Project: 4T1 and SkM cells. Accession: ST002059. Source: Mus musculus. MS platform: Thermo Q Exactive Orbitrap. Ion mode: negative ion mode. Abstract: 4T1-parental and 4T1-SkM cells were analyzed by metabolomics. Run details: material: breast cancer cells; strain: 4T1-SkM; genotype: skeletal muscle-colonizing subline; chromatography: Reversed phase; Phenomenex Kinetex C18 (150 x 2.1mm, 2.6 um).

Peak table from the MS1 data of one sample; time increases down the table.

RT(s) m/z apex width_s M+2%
117 475.198 2.0e4 4 -
117 341.091 1.4e4 10 -
117 332.174 1.0e4 2 -
117 279.091 7.5e3 7 -
117 842.591 7.0e3 7 -
117 311.223 6.1e3 13 -
117 392.292 5.9e3 12 -
117 177.091 5.8e3 2 -
117 197.118 5.7e3 3 -
117 133.991 5.6e3 10 -
117 357.123 8.6e4 9 10
117 379.249 6.6e4 2 -
117 299.198 6.5e4 2 -
117 778.561 5.4e4 9 -
117 831.596 4.6e4 7 -
117 417.211 4.2e4 2 -
117 257.176 3.8e4 2 -
117 806.583 3.4e4 9 -
117 383.175 3.4e4 12 -
117 268.192 2.3e4 6 -
117 311.117 1.8e4 11 -
117 227.201 1.7e4 20 -
117 489.214 1.1e4 3 -
117 243.196 1.1e4 10 -
117 788.544 1.0e4 11 -
117 330.292 9.5e3 5 -
117 291.162 9.2e3 9 -
117 297.207 5.7e3 4 -
117 322.224 4.8e3 4 -
118 524.299 5.4e4 3 -
118 343.213 5.3e4 2 -
118 792.577 2.5e4 8 -
118 377.273 9.3e3 10 -
118 285.171 7.3e3 5 -
118 872.564 7.1e3 8 -
118 490.148 7.0e3 9 -
118 373.242 6.7e3 5 -
118 341.252 4.7e3 5 -
118 270.208 8.8e4 1 -
118 389.275 7.0e4 17 -
